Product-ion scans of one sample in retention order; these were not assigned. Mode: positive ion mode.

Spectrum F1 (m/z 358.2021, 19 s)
# m/z Abundance
149.0173 5
184.8211 4
215.0218 3
229.0332 13
235.0996 5
256.9576 6
323.1554 8
341.0784 100
341.1633 22
358.1998 12

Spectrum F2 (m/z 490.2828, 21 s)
# m/z Abundance
223.0785 10
326.0987 9
343.1332 11
347.1362 9
419.1576 14
437.1743 100
455.1859 15
455.3383 9
473.3165 11
490.2901 41

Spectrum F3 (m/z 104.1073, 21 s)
# m/z Abundance
56.0486 1
58.0648 19
59.0734 2
60.0808 34
104.1034 100

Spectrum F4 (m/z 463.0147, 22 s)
# m/z Abundance
135.0008 45
217.0032 13
268.9981 15
299.0090 95
463.0143 100

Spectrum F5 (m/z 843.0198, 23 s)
# m/z Abundance
186.9923 11
268.9969 11
351.0073 5
432.9998 36
515.0039 18
515.0266 16
678.9788 4
679.0281 23
843.0213 100

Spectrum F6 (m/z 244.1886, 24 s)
# m/z Abundance
71.0821 4
97.0975 14
124.1100 5
163.1464 10
165.9462 4
173.1258 4
180.1654 18
181.1539 4
208.1564 9
226.1711 100

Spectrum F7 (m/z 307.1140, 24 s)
# m/z Abundance
128.9581 2
164.9189 16
225.0596 4
225.1030 2
307.1119 100

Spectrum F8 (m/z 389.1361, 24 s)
# m/z Abundance
164.9187 17
246.9635 24
263.0218 38
292.9216 3
306.8488 15
306.8562 6
328.9706 45
344.9832 25
345.0186 100
389.1322 78

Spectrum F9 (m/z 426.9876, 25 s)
# m/z Abundance
104.9949 7
262.9807 57
344.9854 100
426.9870 69

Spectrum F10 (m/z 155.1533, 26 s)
# m/z Abundance
54.9390 4
55.0555 11
69.9603 1
71.9431 5
73.0789 22
113.9513 11
155.1550 100

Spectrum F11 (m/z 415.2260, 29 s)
# m/z Abundance
89.1106 12
119.0857 100
135.0810 21
190.9114 8
234.8894 22
256.9633 26
294.9138 22
354.9553 24
354.9729 12
354.9969 19

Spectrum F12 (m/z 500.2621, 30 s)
# m/z Abundance
105.0700 17
114.0685 8
121.0688 9
175.1279 9
380.0649 5
387.1808 30
440.0899 14
483.3518 27
500.2557 100

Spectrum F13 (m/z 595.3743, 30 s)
# m/z Abundance
209.0938 2
209.2013 100
256.9664 1
409.1568 11
414.9547 13
535.1254 4
578.1463 9
595.3737 23

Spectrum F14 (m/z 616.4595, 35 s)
# m/z Abundance
212.2054 3
291.2138 1
349.2511 1
349.2696 1
599.4061 10
599.4405 11
599.4683 2
616.4618 100

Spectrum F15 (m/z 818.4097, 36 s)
# m/z Abundance
105.0684 2
119.0858 13
121.0695 2
135.0773 4
281.1410 9
387.1830 17
404.2047 15
415.2108 100
432.2395 73
818.4116 61

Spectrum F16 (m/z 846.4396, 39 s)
# m/z Abundance
119.0858 13
135.0804 2
277.1012 1
281.1266 1
281.1400 5
415.2102 100
432.2363 47
846.4407 40

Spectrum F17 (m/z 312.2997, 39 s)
# m/z Abundance
88.1147 100
89.0592 4
165.0916 6
183.1043 78
223.9863 13
225.1902 27
239.1357 21
239.1503 52

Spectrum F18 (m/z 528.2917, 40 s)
# m/z Abundance
88.1186 7
119.0857 19
415.2173 12
528.2925 100

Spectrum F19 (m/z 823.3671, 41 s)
# m/z Abundance
409.1539 33
409.1780 10
437.1634 3
437.1959 100
823.3565 40

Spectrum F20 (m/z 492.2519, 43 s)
# m/z Abundance
88.1133 50
251.0384 4
363.1599 10
475.2847 46
475.3034 80
492.2513 100

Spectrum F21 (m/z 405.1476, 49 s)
# m/z Abundance
105.0708 22
194.9274 61
222.8833 35
238.9146 100
256.9664 86
282.9390 50
284.9601 50
300.9303 26
344.9603 32
388.1855 74

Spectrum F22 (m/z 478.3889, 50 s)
# m/z Abundance
88.1128 94
119.0901 12
221.0849 17
281.0509 29
314.0032 68
371.1050 22
395.1945 34
433.1735 39
433.1957 27
478.3908 100

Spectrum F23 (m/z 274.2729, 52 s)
# m/z Abundance
107.0441 2
135.0157 4
167.9919 100
173.1302 2
274.2689 41

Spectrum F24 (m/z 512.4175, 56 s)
# m/z Abundance
327.2075 53
512.4125 100

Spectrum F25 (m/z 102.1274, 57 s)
# m/z Abundance
58.0670 1
60.0471 31
60.0832 16
74.0965 1
102.1294 100

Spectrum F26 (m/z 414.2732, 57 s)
# m/z Abundance
88.1128 100
102.1305 5
180.9851 6
353.9423 43

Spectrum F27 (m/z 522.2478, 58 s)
# m/z Abundance
105.0692 6
111.0420 4
265.0929 13
505.1933 9
505.2185 100
505.2385 47
522.2499 43

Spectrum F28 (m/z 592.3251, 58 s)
# m/z Abundance
88.1144 39
592.3305 100

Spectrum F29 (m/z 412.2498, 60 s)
# m/z Abundance
88.1105 7
91.0547 2
100.1122 40
412.2442 100

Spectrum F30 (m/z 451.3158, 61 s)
# m/z Abundance
119.0826 8
177.1167 10
345.0638 10
373.0209 15
386.7419 7
434.1814 8
442.8011 4
451.3116 100

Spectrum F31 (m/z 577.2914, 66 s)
# m/z Abundance
133.0836 10
165.0959 7
277.2218 9
278.2195 28
322.2443 25
374.9355 5
374.9547 16
456.9394 36
560.3878 100
577.2918 99

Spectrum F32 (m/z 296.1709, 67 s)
# m/z Abundance
57.0720 5
149.0193 100
205.0837 14
279.1606 67

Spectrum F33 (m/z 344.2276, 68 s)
# m/z Abundance
98.9846 36
152.0628 21
171.0771 8
174.9942 37
251.0007 34
327.0121 78
327.0819 100
327.1980 2

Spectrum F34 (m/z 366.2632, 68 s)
# m/z Abundance
88.0845 3
88.1133 100
100.1127 1
127.0865 3
201.0442 5
279.0824 14
279.0983 19
366.2678 67

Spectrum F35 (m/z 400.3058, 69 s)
# m/z Abundance
88.1144 25
89.0595 8
121.0667 11
133.0825 11
209.1181 8
271.1493 52
271.1685 10
327.2031 18
339.9814 14
383.2831 100

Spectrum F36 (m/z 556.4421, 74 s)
# m/z Abundance
133.0852 7
371.2323 46
556.4474 100

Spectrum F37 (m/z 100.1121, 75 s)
# m/z Abundance
53.0402 1
55.0576 100
58.0671 1
83.0877 74
100.1145 93

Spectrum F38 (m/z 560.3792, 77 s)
# m/z Abundance
233.1905 23
277.2210 76
403.2341 92
477.0235 100
481.9422 67

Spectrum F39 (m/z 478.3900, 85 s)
# m/z Abundance
88.1121 37
235.9316 7
281.0549 5
295.9812 7
357.9597 14
371.1085 6
418.1454 4
478.3920 100

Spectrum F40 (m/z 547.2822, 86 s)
# m/z Abundance
59.0674 4
382.9145 5
421.0128 3
426.9189 4
426.9814 6
502.9890 8
530.3494 10
530.3592 4
530.3819 8
547.2780 100

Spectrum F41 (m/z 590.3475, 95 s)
# m/z Abundance
88.1127 15
530.1828 1
590.3470 100

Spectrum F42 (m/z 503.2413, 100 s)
# m/z Abundance
105.0713 14
119.0873 19
256.9572 19
262.9797 25
338.9697 17
420.9766 54
442.9200 44
442.9816 18
443.1509 32
503.2405 100

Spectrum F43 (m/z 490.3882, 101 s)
# m/z Abundance
88.1066 2
100.1141 21
429.1135 4
490.3880 100

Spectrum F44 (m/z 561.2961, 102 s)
# m/z Abundance
59.0635 15
352.9004 6
358.9636 2
396.9049 7
440.9672 17
500.9465 5
561.2957 100

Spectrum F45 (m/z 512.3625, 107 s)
# m/z Abundance
124.9979 2
133.0874 1
184.0728 22
185.0768 10
186.0765 6
327.1997 7
327.3008 1
494.3520 4
495.3831 2
512.3622 100

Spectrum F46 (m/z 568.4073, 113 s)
# m/z Abundance
104.1082 2
184.0737 15
492.3453 6
510.3561 100
568.4094 14

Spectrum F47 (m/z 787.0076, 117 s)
# m/z Abundance
104.1097 2
146.9816 1
473.2657 21
510.3570 2
532.3354 100
533.3325 3
533.3574 3
787.0140 33

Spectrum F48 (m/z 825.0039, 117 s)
# m/z Abundance
104.1094 11
473.2635 33
532.3281 89
608.3111 7
794.9962 85
795.4995 19
825.0154 100

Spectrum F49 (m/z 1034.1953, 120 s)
# m/z Abundance
457.2950 10
473.2664 15
516.3578 9
517.3549 20
532.3371 61
533.3400 20
1025.7114 44
1025.7448 9
1026.7086 38
1034.1975 100

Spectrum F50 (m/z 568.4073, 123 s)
# m/z Abundance
104.1076 3
184.0735 17
492.3459 7
510.3558 100
568.4050 14

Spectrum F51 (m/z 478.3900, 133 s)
# m/z Abundance
88.1155 54
223.0599 5
235.9337 2
313.9667 3
355.0699 3
478.3871 100

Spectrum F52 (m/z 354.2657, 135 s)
# m/z Abundance
88.1135 26
103.0775 53
207.0963 100
231.9422 40
233.9013 66
253.1108 14
276.9343 51
294.0349 30
319.2229 16
337.2747 16

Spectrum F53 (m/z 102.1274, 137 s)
# m/z Abundance
53.0049 1
57.0708 1
58.0660 1
60.0470 25
60.0842 19
72.0839 1
102.1295 100

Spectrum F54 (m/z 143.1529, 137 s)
# m/z Abundance
59.0622 17
83.0030 2
84.0774 2
84.0829 4
84.0912 2
101.1104 13
102.0899 3
143.1551 100

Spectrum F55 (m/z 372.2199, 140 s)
# m/z Abundance
89.0577 20
133.0858 37
205.9209 22
223.9799 18
251.9613 10
327.2097 39
327.2184 41
355.1038 57
355.1259 43
372.2206 100

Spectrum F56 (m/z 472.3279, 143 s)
# m/z Abundance
121.0639 4
165.0840 1
165.0985 2
277.2189 2
315.1837 21
427.2991 22
472.3296 100

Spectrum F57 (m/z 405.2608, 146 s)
# m/z Abundance
152.9132 19
194.9254 100
238.9072 48
238.9192 37
241.0246 13
256.9730 33
282.9016 52

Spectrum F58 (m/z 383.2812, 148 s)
# m/z Abundance
130.9332 55
172.9779 30
174.9200 20
216.9605 30
218.9463 24
256.9922 24
279.0228 17
322.9882 100
323.2196 14
338.9994 31

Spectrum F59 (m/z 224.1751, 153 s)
# m/z Abundance
224.1153 43
224.1396 29
224.1757 100

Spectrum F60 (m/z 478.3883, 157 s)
# m/z Abundance
88.1132 57
235.9368 7
478.3866 100

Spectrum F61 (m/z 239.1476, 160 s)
# m/z Abundance
84.0819 21
105.0372 100
128.0374 13
138.9697 14
163.0755 80
170.0787 61
197.0933 99

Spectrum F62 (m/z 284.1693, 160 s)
# m/z Abundance
73.0242 5
73.0314 12
102.9700 3
133.0842 26
239.1468 100
267.1482 93
284.1691 57

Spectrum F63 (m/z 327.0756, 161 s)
# m/z Abundance
80.9765 5
98.9838 91
174.9920 41
251.0024 100
327.0723 92

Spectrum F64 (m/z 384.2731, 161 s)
# m/z Abundance
147.0821 7
165.0880 5
171.9716 5
175.9185 10
217.9593 12
227.1300 12
255.1149 9
255.1281 8
288.9338 8
384.2740 100

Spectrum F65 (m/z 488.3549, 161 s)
# m/z Abundance
177.1087 10
359.2059 36
471.3389 8
488.3510 100

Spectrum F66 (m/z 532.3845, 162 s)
# m/z Abundance
89.0578 3
133.0867 10
473.2506 12
473.2660 6
532.3809 100

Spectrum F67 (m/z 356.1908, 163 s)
# m/z Abundance
57.0763 8
89.0586 5
121.0633 17
165.0886 36
190.9017 15
209.1295 8
227.1245 78
283.1749 27
339.2472 34
356.1955 100

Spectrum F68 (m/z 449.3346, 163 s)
# m/z Abundance
59.0634 100
328.9008 59

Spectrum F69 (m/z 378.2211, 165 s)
# m/z Abundance
98.9744 4
105.0702 2
182.0965 9
214.9559 2
256.9666 21
257.9640 19
279.0893 6
318.0273 3
363.1862 6
378.2224 100

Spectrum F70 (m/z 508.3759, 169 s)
# m/z Abundance
88.1135 27
167.9953 11
191.1064 22
299.9750 35
379.1666 10
387.9798 23
448.1344 8
450.2119 11
490.1575 14
508.3805 100

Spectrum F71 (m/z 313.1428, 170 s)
# m/z Abundance
91.0556 54
149.0219 100
184.1065 4
205.0833 58

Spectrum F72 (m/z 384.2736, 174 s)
# m/z Abundance
88.1114 5
165.0935 2
172.9828 7
175.9157 26
217.9723 2
227.1317 30
255.1261 35
288.9333 20
323.9601 10
384.2739 100

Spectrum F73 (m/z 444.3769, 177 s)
# m/z Abundance
121.0639 4
165.0925 4
175.9170 7
217.9667 10
315.1801 56
384.0080 5
399.2184 4
427.3037 100
427.3801 4
444.3744 28

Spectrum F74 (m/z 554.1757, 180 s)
# m/z Abundance
207.0348 13
223.0643 20
266.9978 19
281.0536 24
297.0788 3
355.0697 68
371.1006 100
519.1380 5
537.1469 8
554.1772 34

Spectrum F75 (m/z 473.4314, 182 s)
# m/z Abundance
88.1107 29
128.9532 10
165.0973 11
278.2126 15
315.1794 57
316.1844 67
413.2740 74
428.2999 18
428.3242 17
473.4279 100

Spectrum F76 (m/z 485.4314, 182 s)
# m/z Abundance
100.1062 2
100.1129 15
375.2425 7
425.2456 7
485.4261 100

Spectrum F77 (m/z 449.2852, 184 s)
# m/z Abundance
59.0626 7
367.2830 24
367.2973 7
389.0291 3
389.2587 35
449.2903 100

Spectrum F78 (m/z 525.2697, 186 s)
# m/z Abundance
199.0863 2
213.0070 2
367.2740 2
367.2898 2
391.2099 13
391.2200 5
405.2075 1
465.2499 100
525.2717 51

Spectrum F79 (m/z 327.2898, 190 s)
# m/z Abundance
57.0735 3
71.0859 2
83.0869 2
95.0843 2
98.9843 39
174.9923 21
215.0274 4
215.0377 2
250.9982 35
327.2899 100

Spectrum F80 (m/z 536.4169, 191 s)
# m/z Abundance
73.0512 9
281.0500 55
415.0316 100

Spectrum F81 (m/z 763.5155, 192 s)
# m/z Abundance
309.2104 76
383.2355 14
401.2290 17
419.1873 25
635.4809 24
653.4720 11
653.4942 22
653.5198 7
690.4451 30
727.5287 100

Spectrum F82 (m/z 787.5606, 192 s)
# m/z Abundance
309.2097 16
367.2796 3
383.2492 7
401.2491 5
441.8418 1
443.2590 100
635.4881 5
653.5008 6
727.5411 27
787.5572 89

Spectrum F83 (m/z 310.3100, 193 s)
# m/z Abundance
88.1175 36
166.1196 6
181.0830 9
228.2351 100
293.1352 51
293.1803 62
293.1960 22
310.3062 78

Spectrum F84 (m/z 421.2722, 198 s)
# m/z Abundance
112.9997 12
169.0261 56
198.9552 3
214.9531 4
240.9827 3
256.9581 6
257.0067 14
300.9776 4
338.9741 15
421.2711 100

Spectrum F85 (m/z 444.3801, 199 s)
# m/z Abundance
121.0668 6
165.0973 9
175.9169 10
217.9682 5
277.2149 6
315.1745 21
315.1867 26
340.0191 5
427.3022 100
444.3803 39

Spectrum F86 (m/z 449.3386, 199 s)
# m/z Abundance
59.0633 18
449.3369 100

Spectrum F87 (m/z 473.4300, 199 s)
# m/z Abundance
88.1140 17
148.0906 3
166.0881 8
315.1860 15
316.1836 40
322.2475 4
413.2587 100
428.3011 49
473.4363 41

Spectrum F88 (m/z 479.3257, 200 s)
# m/z Abundance
59.0648 11
88.1123 58
89.1170 15
479.3246 100

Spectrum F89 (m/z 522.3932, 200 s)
# m/z Abundance
101.1097 2
102.1276 37
132.1288 7
522.3882 100

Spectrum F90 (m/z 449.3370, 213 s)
# m/z Abundance
59.0630 36
238.9519 1
449.3366 100

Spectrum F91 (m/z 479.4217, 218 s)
# m/z Abundance
88.0779 2
88.1133 100
89.1172 23
413.2712 1

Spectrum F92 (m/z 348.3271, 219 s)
# m/z Abundance
98.9843 45
113.0581 9
174.9931 9
176.9894 20
252.9972 27
254.9981 8
313.1700 3
331.0013 100
331.2744 6
348.3251 45

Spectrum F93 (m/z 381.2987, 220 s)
# m/z Abundance
154.9322 12
172.9426 41
214.9571 4
214.9959 14
216.9346 7
260.9576 39
276.9851 9
320.9889 3
321.0316 3
381.2974 100

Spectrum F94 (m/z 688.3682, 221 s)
# m/z Abundance
285.1685 5
431.2346 8
503.2931 46
551.2802 36
551.3021 12
568.1411 10
628.2517 8
671.3313 13
671.3623 21
688.3670 100

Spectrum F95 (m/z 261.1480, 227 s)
# m/z Abundance
54.9889 13
98.9759 95
99.9785 100
140.0018 65
140.9614 70
141.0059 38
141.0413 11
200.9977 19
201.0637 19

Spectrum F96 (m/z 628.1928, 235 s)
# m/z Abundance
223.0655 22
267.0004 18
281.0499 19
341.0157 12
355.0689 57
371.0992 92
429.0894 12
445.1215 23
611.1757 7
628.1910 100

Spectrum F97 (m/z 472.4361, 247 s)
# m/z Abundance
121.0651 9
133.0858 11
165.0960 13
177.1187 13
209.1163 12
277.2110 9
315.1808 100
343.1787 11
427.3036 49
472.4332 10

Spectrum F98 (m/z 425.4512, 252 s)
# m/z Abundance
59.0630 20
88.1131 82
172.9775 19
239.1462 32
295.1635 22
327.2831 29
338.2275 23
365.2208 27
407.2548 72
425.4485 100

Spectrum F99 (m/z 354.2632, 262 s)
# m/z Abundance
87.0445 31
88.1144 31
128.9539 13
180.9778 100
207.1062 48

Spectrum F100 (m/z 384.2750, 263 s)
# m/z Abundance
57.0718 3
157.9090 12
165.0895 2
175.9175 3
227.1258 23
255.1224 41
279.9752 13
288.9385 19
323.9240 14
384.2767 100

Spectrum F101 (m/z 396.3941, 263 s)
# m/z Abundance
59.0639 100
187.9166 6
247.9689 27
396.3906 95

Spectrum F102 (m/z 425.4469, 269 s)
# m/z Abundance
88.0743 5
88.1133 100
102.1317 4
149.0182 5
239.1530 4
240.1504 6
244.9139 3
407.2594 7
408.3465 5
425.4466 46

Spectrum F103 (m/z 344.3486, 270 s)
# m/z Abundance
98.9853 15
153.0697 4
174.9925 10
215.0250 5
250.9992 10
251.0473 3
327.0074 31
327.0790 81
327.1963 13
344.3495 100

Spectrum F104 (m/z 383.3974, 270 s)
# m/z Abundance
88.1142 14
121.0665 8
130.9314 7
161.1031 12
177.1180 25
209.1182 10
263.0117 11
271.1602 23
296.1648 12
383.4003 100

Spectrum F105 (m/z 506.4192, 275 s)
# m/z Abundance
88.1146 38
116.1112 2
116.1466 16
471.2353 4
489.2655 15
506.4162 100

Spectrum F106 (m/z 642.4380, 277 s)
# m/z Abundance
105.0712 6
239.2352 10
367.2875 5
385.2972 58
487.3417 29
503.3423 5
505.3515 80
625.4081 55
625.4440 4
642.4303 100

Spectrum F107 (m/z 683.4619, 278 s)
# m/z Abundance
59.0618 3
59.0684 2
413.2611 3
545.2997 3
623.3137 20
683.4623 100

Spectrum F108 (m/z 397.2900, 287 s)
# m/z Abundance
216.9411 19
232.9306 19
232.9672 22
256.9672 32
274.9507 18
274.9798 18
276.9522 30
336.9568 20
338.9677 50
397.2922 100

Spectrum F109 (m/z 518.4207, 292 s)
# m/z Abundance
100.1107 31
128.0651 4
459.2471 4
518.4267 100

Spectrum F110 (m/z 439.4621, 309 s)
# m/z Abundance
88.1130 74
100.1186 3
133.0859 5
214.9426 3
214.9575 9
338.2054 34
352.2315 9
352.3570 32
379.2834 14
439.4606 100

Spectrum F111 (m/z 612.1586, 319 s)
# m/z Abundance
207.0330 13
223.0635 15
266.9998 15
281.0507 90
297.0804 60
299.0612 9
355.0695 74
595.1272 18
595.1453 20
612.1617 100

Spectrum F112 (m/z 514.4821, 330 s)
# m/z Abundance
59.0638 4
88.1145 55
330.8911 10
413.2664 6
514.4883 100

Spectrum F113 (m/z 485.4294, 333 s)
# m/z Abundance
59.0621 13
59.0733 5
172.9819 7
277.0269 6
485.4357 100

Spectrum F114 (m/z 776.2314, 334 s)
# m/z Abundance
281.0483 18
341.0304 12
355.0660 44
371.1020 35
429.0915 22
445.1148 24
503.1219 10
741.1721 22
741.2159 19
776.2327 100

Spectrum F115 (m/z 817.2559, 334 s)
# m/z Abundance
817.0446 32
817.0970 16
817.1140 5
817.2291 5
817.2576 100
817.3028 16

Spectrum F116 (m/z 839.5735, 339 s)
# m/z Abundance
449.3575 2
579.5349 100
822.5073 1
822.5504 12
839.5802 18

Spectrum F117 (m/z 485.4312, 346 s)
# m/z Abundance
59.0640 21
102.1249 5
172.9818 14
216.9748 5
260.9793 4
295.1804 8
364.9983 4
467.2201 10
485.4350 100

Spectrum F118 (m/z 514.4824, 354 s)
# m/z Abundance
88.1124 64
100.1106 13
179.1218 2
328.2116 3
413.2704 77
479.2523 8
514.4795 100

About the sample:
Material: lipid standards
Method: QTOF positive mode
Run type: standard
Study: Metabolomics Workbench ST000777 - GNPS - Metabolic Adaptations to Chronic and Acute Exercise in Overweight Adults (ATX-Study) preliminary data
